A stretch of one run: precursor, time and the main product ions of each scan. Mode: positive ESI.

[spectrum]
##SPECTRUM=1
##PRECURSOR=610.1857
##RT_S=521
MZ	norm. int.
608.406	56
596.419	38
400.978	50
357.068	77
356.061	47
355.066	93
300.066	59
299.061	92
285.005	71
281.055	94
269.002	54
266.995	100
239.089	64
225.048	38
224.073	49
221.084	57
149.046	55
147.065	54

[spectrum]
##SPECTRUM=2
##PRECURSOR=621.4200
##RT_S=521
MZ	norm. int.
621.416	100
619.904	11
619.751	11
619.493	12
619.427	17
619.397	28
604.407	14
553.394	13
479.139	12
465.389	11
455.178	14
399.113	12
349.359	13
341.362	12
340.352	15
284.807	18
271.068	11
265.967	12

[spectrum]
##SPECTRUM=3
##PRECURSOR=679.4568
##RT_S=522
MZ	norm. int.
679.454	100
677.778	20
677.485	21
666.945	20
627.081	18
607.393	17
568.346	25
540.371	18
525.352	18
513.273	17
511.255	40
439.202	30
399.002	17
381.455	24
322.322	18
193.159	19
153.122	17
133.015	19

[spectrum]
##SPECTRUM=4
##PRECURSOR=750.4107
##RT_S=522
MZ	norm. int.
713.384	5
712.380	25
711.379	59
710.380	67
709.377	100
696.341	5
695.345	13
694.356	10
693.346	23
653.298	5
632.407	6
491.216	4
441.295	5
387.217	5
333.065	10
331.140	4

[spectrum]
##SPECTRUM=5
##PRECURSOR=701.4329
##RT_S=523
MZ	norm. int.
701.434	100
699.539	20
699.487	33
633.120	19
569.227	19
566.036	21
446.292	21
374.982	24
363.934	25
347.912	19
328.132	21
324.071	19
283.257	20
216.909	20
184.887	20
158.965	43
135.997	21
132.916	23

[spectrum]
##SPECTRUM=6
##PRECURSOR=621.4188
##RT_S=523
MZ	norm. int.
621.413	100
619.434	29
619.397	28
618.130	16
551.073	16
543.228	17
511.245	16
372.224	18
340.350	32
286.940	15
265.953	18
242.960	14
227.197	18
189.941	17
184.900	14
129.991	20
120.989	15
109.102	15

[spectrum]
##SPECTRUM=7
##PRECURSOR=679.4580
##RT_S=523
MZ	norm. int.
679.455	100
677.953	17
677.473	18
648.101	15
624.391	16
537.306	16
512.348	16
455.198	20
353.926	15
343.079	15
336.919	15
270.029	17
269.020	18
211.083	17
194.192	20
158.962	16
150.139	17
117.095	17

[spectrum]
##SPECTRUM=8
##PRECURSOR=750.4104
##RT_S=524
MZ	norm. int.
712.378	22
711.376	72
710.383	70
709.377	100
696.350	7
695.348	20
694.352	14
693.344	26
653.311	7
631.421	6
487.177	4
441.292	4
387.202	5
333.065	5
331.146	4

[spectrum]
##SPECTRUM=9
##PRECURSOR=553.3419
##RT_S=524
MZ	norm. int.
551.399	8
551.335	26
550.614	15
550.335	11
523.277	9
514.617	8
498.277	39
497.273	100
455.132	8
442.215	11
441.214	19
434.879	10
347.152	9
334.166	9
298.343	8
285.156	11
265.957	8
216.174	10

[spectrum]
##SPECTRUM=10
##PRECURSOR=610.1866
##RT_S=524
MZ	norm. int.
608.417	100
607.380	7
418.999	12
402.978	11
400.986	16
356.066	14
355.066	36
300.054	10
299.060	21
285.010	42
281.049	20
266.996	16
239.092	29
221.082	23
167.056	13
151.037	11
149.042	21
147.062	9

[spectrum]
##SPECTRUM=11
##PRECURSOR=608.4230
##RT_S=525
MZ	norm. int.
608.417	100
418.992	5
415.033	7
400.975	8
356.069	14
355.070	15
326.965	8
299.058	14
286.009	10
285.011	13
283.041	6
281.051	10
266.999	14
239.090	9
221.085	14
149.045	18
147.064	11
129.986	5

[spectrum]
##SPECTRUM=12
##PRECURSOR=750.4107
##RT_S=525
MZ	norm. int.
712.378	24
711.377	68
710.378	52
709.376	100
695.339	11
694.349	8
693.342	17
655.307	6
654.319	5
653.318	6
521.216	4
331.146	5

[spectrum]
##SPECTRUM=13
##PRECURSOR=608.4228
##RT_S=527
MZ	norm. int.
608.419	100
418.995	5
415.031	3
400.983	4
356.073	5
355.067	14
344.977	3
326.966	3
299.058	7
286.006	3
285.009	12
281.047	5
268.978	4
266.999	7
239.092	6
221.084	9
149.043	7
147.064	7

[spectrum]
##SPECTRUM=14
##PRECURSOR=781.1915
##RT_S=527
MZ	norm. int.
781.191	100
779.513	13
779.023	14
778.495	12
761.688	14
609.410	12
608.451	13
579.906	13
519.347	14
510.324	12
360.017	12
356.076	19
355.074	12
342.010	12
300.041	12
283.042	12
195.097	11
122.095	29

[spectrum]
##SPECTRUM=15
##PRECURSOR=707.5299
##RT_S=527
MZ	norm. int.
704.418	14
657.919	11
587.443	12
586.437	16
531.401	11
530.377	20
475.339	16
475.303	11
474.307	34
419.260	12
418.247	14
362.173	11
311.287	10
124.097	9
123.098	20
122.096	100
118.082	9
95.863	9

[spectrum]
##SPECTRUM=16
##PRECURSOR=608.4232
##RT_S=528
MZ	norm. int.
608.418	100
415.039	2
400.985	3
356.064	3
355.068	7
335.065	3
317.057	2
301.016	3
299.063	8
287.004	2
285.008	8
281.048	3
266.996	7
239.092	5
221.081	2
150.044	2
149.047	4
147.065	4

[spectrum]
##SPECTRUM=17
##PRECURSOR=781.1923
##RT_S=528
MZ	norm. int.
781.182	100
778.489	9
777.602	11
671.441	10
431.088	9
409.780	9
357.069	22
244.931	8
227.035	8
226.952	14
225.052	11
200.957	9
199.119	8
193.140	8
151.974	11
132.974	8
122.098	8
107.871	9

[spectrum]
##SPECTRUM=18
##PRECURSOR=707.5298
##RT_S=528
MZ	norm. int.
705.491	12
647.394	15
587.429	16
586.423	21
531.376	16
530.374	59
475.317	15
474.309	27
418.250	29
407.784	13
398.287	12
362.193	22
282.161	15
226.949	17
224.864	16
123.095	32
122.096	100
78.903	11

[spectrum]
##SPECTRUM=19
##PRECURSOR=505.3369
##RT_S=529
MZ	norm. int.
505.330	100
503.359	15
503.312	19
485.298	15
463.305	12
434.262	12
421.213	15
411.264	13
366.202	12
363.237	13
346.715	15
305.231	15
158.965	16
133.096	13
129.988	14
128.958	19
124.889	13
111.132	15

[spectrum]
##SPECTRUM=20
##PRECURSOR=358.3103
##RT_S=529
MZ	norm. int.
358.310	100
356.249	19
356.212	20
343.289	22
342.280	88
330.123	21
329.176	18
328.191	19
319.181	18
281.208	18
258.193	22
255.163	18
246.185	18
244.181	19
184.893	20
125.860	18
99.038	18
88.073	19

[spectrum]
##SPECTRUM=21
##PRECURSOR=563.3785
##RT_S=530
MZ	norm. int.
563.375	100
561.878	9
561.378	15
560.463	10
558.242	8
554.453	9
523.411	9
482.326	9
411.273	7
387.231	8
373.163	8
327.222	10
310.316	15
294.878	8
206.156	8
203.982	8
158.962	14
132.981	8

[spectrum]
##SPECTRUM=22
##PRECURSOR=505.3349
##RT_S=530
MZ	norm. int.
505.334	100
486.342	11
464.310	16
453.903	13
423.225	11
402.421	12
372.214	11
362.244	11
355.209	17
291.222	10
291.113	12
263.086	10
241.127	14
210.107	10
177.088	11
172.120	11
161.017	11
129.987	14

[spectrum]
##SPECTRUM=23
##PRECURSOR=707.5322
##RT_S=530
MZ	norm. int.
705.975	26
694.347	38
587.423	34
586.431	31
475.295	22
474.311	35
418.246	75
340.187	25
307.136	27
282.170	23
265.954	23
197.974	22
175.131	26
129.992	23
124.131	26
123.086	28
122.095	100
89.023	27

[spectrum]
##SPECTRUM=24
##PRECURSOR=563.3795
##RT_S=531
MZ	norm. int.
563.377	100
561.392	46
560.511	14
560.417	12
560.372	13
554.341	14
520.378	13
461.269	15
418.375	19
327.139	13
313.236	13
281.302	13
226.953	17
196.164	13
185.877	13
166.095	15
129.989	15
120.987	15

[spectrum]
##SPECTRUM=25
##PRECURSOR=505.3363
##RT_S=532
MZ	norm. int.
505.332	100
503.360	12
503.316	15
502.402	17
403.244	12
343.794	16
307.164	14
273.179	14
263.122	12
219.087	12
214.974	14
191.795	13
190.043	13
184.885	13
161.080	12
155.067	12
132.078	15
123.941	13

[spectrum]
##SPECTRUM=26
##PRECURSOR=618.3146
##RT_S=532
MZ	norm. int.
523.218	71
521.265	27
521.215	35
502.460	21
336.070	35
335.065	59
334.066	30
333.067	100
317.037	22
315.055	56
301.026	33
300.041	21
299.020	39
242.961	23
241.047	21
240.124	22
179.048	28
156.941	24

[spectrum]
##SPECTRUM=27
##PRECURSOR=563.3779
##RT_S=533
MZ	norm. int.
563.371	100
561.477	15
561.380	26
560.477	13
559.413	13
446.293	13
362.925	13
359.140	14
357.245	14
331.205	13
268.296	14
226.946	23
213.133	13
210.220	17
184.886	15
132.039	13
129.989	12
111.042	12

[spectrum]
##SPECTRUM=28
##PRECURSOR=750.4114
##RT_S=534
MZ	norm. int.
712.381	24
711.379	55
710.382	45
709.378	100
696.343	5
695.346	9
694.350	10
693.346	28
653.314	4
387.206	4

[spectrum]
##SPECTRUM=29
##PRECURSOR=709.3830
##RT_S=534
MZ	norm. int.
709.387	49
707.449	100
707.000	55
706.164	44
706.116	44
670.439	54
624.933	46
556.014	49
547.873	50
519.823	54
496.272	43
423.159	43
399.295	51
372.193	45
243.939	57
226.945	49
226.202	49
150.061	51

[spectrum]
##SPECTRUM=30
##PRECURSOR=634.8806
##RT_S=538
MZ	norm. int.
631.343	19
621.420	19
519.296	19
460.297	21
423.232	25
311.286	21
293.143	20
242.935	20
240.963	21
226.950	100
223.085	21
222.948	21
197.979	23
188.936	21
158.962	30
147.113	18
99.050	19
49.926	20

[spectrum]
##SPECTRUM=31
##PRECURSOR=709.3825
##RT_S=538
MZ	norm. int.
707.788	45
707.468	67
706.819	39
693.327	47
671.413	43
669.450	39
661.445	43
632.299	40
551.405	44
503.990	45
495.259	60
474.323	41
444.788	41
268.009	42
226.949	100
183.979	45
175.127	45
165.049	39

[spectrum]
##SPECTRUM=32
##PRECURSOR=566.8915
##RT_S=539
MZ	norm. int.
565.372	24
564.867	20
564.379	63
563.368	38
559.308	22
549.812	20
528.476	18
479.247	19
369.204	19
303.820	22
273.168	19
259.812	18
227.946	24
226.949	63
197.979	24
158.964	100
141.928	17
129.053	18

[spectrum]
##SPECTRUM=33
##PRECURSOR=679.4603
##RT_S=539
MZ	norm. int.
679.453	100
677.499	16
677.453	26
677.197	15
676.995	15
623.407	15
607.388	16
551.328	16
495.260	26
340.997	16
331.204	14
325.066	16
275.129	15
226.951	16
175.035	15
158.962	15
140.031	15
133.983	14

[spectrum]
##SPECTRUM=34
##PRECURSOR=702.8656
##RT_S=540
MZ	norm. int.
700.159	19
699.483	25
699.290	16
664.316	19
661.457	22
645.375	23
642.733	16
641.442	18
603.439	16
582.362	19
535.330	24
252.879	15
226.952	100
224.064	16
158.963	41
143.017	16
101.963	19
97.097	16

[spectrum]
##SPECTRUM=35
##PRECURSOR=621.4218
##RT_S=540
MZ	norm. int.
621.418	100
605.401	14
579.334	16
578.332	20
577.333	19
510.279	25
454.210	26
398.139	24
340.344	21
307.035	15
284.937	18
243.749	16
242.955	19
241.962	20
240.958	32
226.951	18
168.944	23
107.968	16

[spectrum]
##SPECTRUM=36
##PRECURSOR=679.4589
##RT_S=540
MZ	norm. int.
679.456	100
677.449	26
676.473	17
642.425	18
608.402	13
584.487	13
551.319	13
537.409	16
534.469	13
446.125	14
383.133	16
381.121	12
237.963	12
226.934	13
179.042	13
149.044	14
135.001	12
100.075	13

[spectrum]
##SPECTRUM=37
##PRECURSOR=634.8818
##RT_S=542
MZ	norm. int.
633.365	34
632.563	30
632.433	28
538.395	25
537.401	43
362.908	25
281.112	33
267.180	26
248.211	28
226.950	100
185.931	26
177.163	25
175.134	26
158.964	31
147.080	26
104.113	28
90.977	28
55.004	25

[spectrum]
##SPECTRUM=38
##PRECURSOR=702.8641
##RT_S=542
MZ	norm. int.
700.014	24
680.240	22
645.351	31
408.771	19
399.310	22
380.206	18
362.927	30
340.180	18
321.077	19
267.932	19
228.157	20
227.953	26
226.951	100
223.125	26
221.235	20
158.965	47
155.151	19
137.096	22

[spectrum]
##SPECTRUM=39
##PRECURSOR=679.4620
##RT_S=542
MZ	norm. int.
679.459	100
649.419	19
607.385	50
551.323	22
496.290	22
495.268	24
475.814	18
439.188	36
436.789	22
405.274	18
355.079	21
327.082	20
324.069	18
317.131	17
284.842	20
265.958	22
226.952	24
219.061	21

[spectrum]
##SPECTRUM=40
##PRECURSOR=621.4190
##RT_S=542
MZ	norm. int.
621.417	72
619.418	23
581.352	19
580.324	20
579.331	38
578.337	40
577.333	42
537.375	25
412.153	21
411.145	31
409.147	57
242.957	100
241.963	19
240.959	62
233.038	17
224.945	26
222.945	20
216.925	19

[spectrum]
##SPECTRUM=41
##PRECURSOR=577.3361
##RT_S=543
MZ	norm. int.
577.342	26
575.317	18
487.816	19
472.508	18
411.147	23
409.145	76
342.151	18
303.164	18
243.968	23
242.955	100
241.962	31
240.959	87
224.948	20
222.945	20
186.948	20
170.937	17
168.936	98
155.080	17

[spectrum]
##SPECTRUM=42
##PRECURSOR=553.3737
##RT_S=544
MZ	norm. int.
551.631	75
551.451	39
551.406	100
551.363	94
550.622	52
513.355	39
490.349	38
383.262	41
369.207	68
313.180	47
298.354	43
298.041	40
255.144	54
226.952	40
158.113	63
129.986	44
102.098	47
95.021	38

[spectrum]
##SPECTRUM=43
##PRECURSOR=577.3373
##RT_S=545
MZ	norm. int.
575.371	25
535.388	17
534.351	16
412.137	27
411.140	23
410.150	28
409.143	66
304.262	17
242.955	76
241.964	26
240.958	100
194.945	16
188.946	18
182.941	17
168.938	37
163.031	19
150.135	17
147.082	15

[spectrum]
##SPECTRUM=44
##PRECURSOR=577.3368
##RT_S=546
MZ	norm. int.
575.447	12
575.370	15
411.139	25
409.143	39
371.200	10
243.966	10
242.953	68
241.959	10
240.957	100
222.953	16
196.946	12
188.941	12
186.946	15
169.938	10
168.936	30
152.935	10
122.097	13
103.051	12

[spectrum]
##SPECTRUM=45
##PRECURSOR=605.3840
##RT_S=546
MZ	norm. int.
603.446	9
603.402	11
596.637	8
545.361	8
539.391	26
538.398	26
537.391	100
537.329	8
534.838	8
488.429	9
401.107	10
376.990	8
347.234	8
345.238	7
337.004	10
336.208	8
293.202	7
163.030	9

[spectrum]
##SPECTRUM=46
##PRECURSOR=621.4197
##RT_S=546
MZ	norm. int.
621.417	95
580.333	27
579.325	74
578.337	68
577.332	70
411.142	32
409.145	57
331.104	24
244.958	19
242.957	86
241.959	18
240.961	100
224.943	21
222.947	19
197.983	17
186.943	27
170.934	31
168.939	32

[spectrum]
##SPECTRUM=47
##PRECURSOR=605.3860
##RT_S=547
MZ	norm. int.
603.413	12
601.260	7
570.350	8
560.068	9
557.334	8
539.393	9
538.404	34
538.291	10
537.391	100
519.406	7
515.264	8
482.233	7
442.312	8
424.909	8
254.962	7
252.872	8
243.019	7
231.163	7

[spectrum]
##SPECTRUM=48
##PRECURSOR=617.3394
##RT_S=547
MZ	norm. int.
579.329	20
578.343	15
577.331	41
411.150	18
409.143	28
337.132	10
331.107	15
330.121	10
329.104	10
242.956	32
240.957	100
220.973	10
216.987	10
190.963	11
173.022	11
170.935	11
168.936	22
162.934	21

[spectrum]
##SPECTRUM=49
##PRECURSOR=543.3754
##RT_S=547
MZ	norm. int.
541.443	31
541.379	36
540.392	94
437.135	34
331.116	30
329.106	81
239.006	28
238.959	31
235.001	29
233.018	45
231.003	51
220.998	31
218.999	67
208.970	30
190.977	29
180.941	35
162.937	100
154.965	31

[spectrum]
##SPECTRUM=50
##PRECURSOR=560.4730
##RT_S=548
MZ	norm. int.
558.340	71
525.334	82
524.864	80
509.493	60
498.581	100
489.291	73
472.484	60
376.310	89
350.282	58
335.281	76
307.094	71
303.155	65
289.909	78
249.173	76
218.987	75
211.205	78
155.071	80
132.092	60

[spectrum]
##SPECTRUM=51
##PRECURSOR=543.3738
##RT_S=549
MZ	norm. int.
541.393	88
540.394	40
421.142	41
403.143	66
331.100	58
329.109	88
273.046	54
261.038	40
259.029	36
252.963	48
234.953	58
220.978	70
218.996	63
212.868	33
211.923	33
183.046	32
180.950	100
153.016	35

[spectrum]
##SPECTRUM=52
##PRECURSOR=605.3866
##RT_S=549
MZ	norm. int.
605.390	10
561.378	8
557.292	8
540.404	7
539.401	13
538.388	23
537.392	100
484.912	7
450.242	8
442.734	8
411.922	7
366.437	7
350.163	7
346.133	11
180.954	8
151.153	9
145.100	10
129.984	9

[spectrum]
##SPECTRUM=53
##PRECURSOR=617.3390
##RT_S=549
MZ	norm. int.
579.331	17
578.329	16
577.333	80
411.141	18
409.145	54
403.150	12
331.105	13
329.109	22
287.059	12
242.957	62
241.960	21
240.958	100
222.947	30
216.984	15
204.986	13
180.947	19
168.937	15
162.936	14

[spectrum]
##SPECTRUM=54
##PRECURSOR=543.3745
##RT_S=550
MZ	norm. int.
541.391	36
540.394	59
423.138	26
331.106	45
330.109	30
329.108	100
236.949	32
230.998	30
222.988	21
220.976	26
218.996	42
216.979	39
180.942	44
162.937	56
160.920	34
156.978	25
144.013	23
116.932	23

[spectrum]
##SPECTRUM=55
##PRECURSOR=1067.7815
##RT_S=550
MZ	norm. int.
620.360	9
571.034	9
555.370	19
554.371	40
553.367	100
551.408	15
538.443	8
537.394	19
472.254	8
454.020	9
452.825	9
347.898	7
316.192	11
308.889	8
245.183	10
217.928	7
217.038	8
115.022	8

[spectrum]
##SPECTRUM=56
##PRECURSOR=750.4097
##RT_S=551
MZ	norm. int.
712.383	31
711.380	61
710.374	48
710.003	7
709.375	100
696.351	10
695.350	22
694.333	11
693.347	21
654.311	7
653.303	9
631.420	9
603.575	7
538.396	10
537.388	13
490.185	7
466.033	7
214.046	7

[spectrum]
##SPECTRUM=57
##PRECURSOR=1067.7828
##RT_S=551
MZ	norm. int.
590.657	10
557.484	11
557.350	12
556.369	14
555.369	22
554.368	25
553.362	100
551.412	13
551.348	10
542.422	10
537.393	26
352.905	10
348.172	12
284.310	12
280.910	13
265.960	11
163.147	10
143.012	12

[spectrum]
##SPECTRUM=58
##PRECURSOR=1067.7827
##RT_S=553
MZ	norm. int.
555.378	17
554.369	19
553.437	10
553.367	100
552.432	7
551.407	18
538.385	9
537.389	24
510.108	6
484.761	7
469.378	7
455.910	6
413.172	7
370.916	8
313.190	8
288.920	7
237.905	8
109.852	7

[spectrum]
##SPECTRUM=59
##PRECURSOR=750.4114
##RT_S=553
MZ	norm. int.
712.383	26
711.381	55
710.377	64
709.374	100
709.167	11
697.348	12
694.430	9
694.354	19
693.342	24
615.882	10
538.408	13
445.322	11
434.332	10
333.069	9
331.150	11
296.829	9
216.772	11
173.126	10

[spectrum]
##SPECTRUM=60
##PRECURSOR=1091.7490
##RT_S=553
MZ	norm. int.
583.006	7
580.333	19
579.844	7
579.337	55
578.952	7
578.335	31
577.332	100
413.136	9
412.123	7
411.150	24
410.149	18
409.144	32
242.954	18
240.956	45
226.943	7
216.918	7
158.968	7
145.004	7

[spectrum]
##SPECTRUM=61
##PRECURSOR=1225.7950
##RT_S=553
MZ	norm. int.
853.974	9
713.381	10
711.373	22
710.374	11
709.375	45
602.329	8
580.337	49
579.333	65
578.337	84
577.333	100
577.182	11
561.557	9
411.142	12
409.141	20
392.358	9
366.041	10
242.952	12
204.138	9

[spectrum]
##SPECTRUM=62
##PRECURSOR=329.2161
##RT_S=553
MZ	norm. int.
232.982	38
222.980	57
216.975	39
196.122	40
182.942	61
180.943	65
177.016	43
164.924	40
162.938	100
158.979	54
152.996	53
144.935	49
136.937	71
134.940	92
120.925	48
116.932	67
110.920	38
101.905	51

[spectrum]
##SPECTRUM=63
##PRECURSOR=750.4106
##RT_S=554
MZ	norm. int.
712.386	22
711.385	42
710.378	55
709.378	100
708.001	13
706.297	13
695.339	17
694.369	17
694.335	12
693.344	19
537.387	11
458.093	12
421.728	15
315.058	11
240.948	10
225.924	15
211.167	12
171.113	11

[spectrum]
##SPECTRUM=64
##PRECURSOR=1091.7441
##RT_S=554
MZ	norm. int.
580.332	54
579.326	85
578.337	93
577.333	100
537.408	24
537.377	11
533.329	11
478.164	12
466.292	13
411.141	33
409.142	33
394.921	13
353.841	13
331.107	11
317.023	12
242.956	17
240.958	49
239.905	14

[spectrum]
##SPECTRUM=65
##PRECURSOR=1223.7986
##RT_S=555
MZ	norm. int.
996.456	11
711.362	15
710.378	12
709.368	21
581.320	22
580.338	16
579.336	100
578.343	27
577.333	99
569.267	11
540.871	11
537.403	20
537.345	12
520.659	11
468.477	12
409.146	25
379.235	13
185.115	13

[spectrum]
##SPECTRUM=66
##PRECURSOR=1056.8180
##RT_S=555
MZ	norm. int.
541.404	5
540.394	17
539.395	56
538.396	100
537.392	76

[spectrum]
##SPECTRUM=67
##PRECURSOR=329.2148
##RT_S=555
MZ	norm. int.
252.962	42
230.990	37
218.997	35
216.980	42
190.939	32
180.978	31
180.945	100
170.979	30
167.014	29
164.930	94
162.935	48
156.963	31
155.034	31
153.995	42
144.931	47
144.899	31
136.935	29
134.940	74

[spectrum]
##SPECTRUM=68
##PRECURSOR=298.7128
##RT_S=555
MZ	norm. int.
239.110	33
238.913	34
234.991	59
216.981	100
201.006	50
200.861	34
199.984	31
198.973	37
185.106	31
183.102	39
161.927	31
149.937	35
146.997	65
144.966	66
128.984	44
126.953	63
117.959	32
114.915	31

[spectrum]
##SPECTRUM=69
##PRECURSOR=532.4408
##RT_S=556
MZ	norm. int.
519.787	39
433.942	36
404.194	37
385.169	96
241.127	39
237.028	38
234.993	100
216.987	92
197.999	41
165.971	46
162.990	41
144.964	52
144.017	37
143.013	51
134.983	36
127.925	43
105.071	41
103.037	39

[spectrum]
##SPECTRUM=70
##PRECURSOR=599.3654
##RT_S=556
MZ	norm. int.
485.525	17
404.187	19
403.179	56
396.825	17
386.172	25
385.168	100
369.217	17
332.187	19
253.001	32
234.995	55
219.177	21
216.983	40
198.968	24
162.975	40
144.960	41
141.988	22
139.965	19
81.938	20

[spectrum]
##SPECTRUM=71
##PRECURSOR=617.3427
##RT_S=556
MZ	norm. int.
579.352	35
409.131	56
386.175	65
385.171	100
329.104	71
311.799	43
308.858	34
290.702	35
273.052	37
242.954	62
240.953	49
225.157	40
216.983	78
198.972	38
165.024	33
162.973	38
162.930	79
156.963	33

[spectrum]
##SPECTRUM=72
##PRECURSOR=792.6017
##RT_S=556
MZ	norm. int.
659.354	28
657.005	22
537.401	25
536.864	28
535.383	36
534.886	44
534.375	100
450.779	31
450.296	88
450.262	28
403.169	31
385.170	50
366.689	24
366.193	30
304.181	22
282.104	25
216.982	31
198.008	25

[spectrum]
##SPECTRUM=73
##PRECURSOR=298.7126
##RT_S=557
MZ	norm. int.
253.008	27
247.884	29
236.991	31
234.992	40
218.981	43
218.893	27
216.979	75
201.004	31
198.127	29
180.978	33
162.972	32
158.924	40
146.996	43
136.962	26
128.984	82
126.951	100
112.986	27
110.975	42

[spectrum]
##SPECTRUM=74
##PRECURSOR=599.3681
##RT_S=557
MZ	norm. int.
403.182	49
386.174	32
385.171	100
362.887	28
319.775	18
253.005	28
234.993	94
231.908	22
219.175	18
217.984	34
216.983	80
214.923	41
186.922	18
175.020	19
162.971	42
154.040	20
146.969	19
144.960	20

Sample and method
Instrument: maXis
Run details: dose: 10 µM; extract: methanol; run type: standard
Project: NIH Pharmacologically Active Library
MassIVE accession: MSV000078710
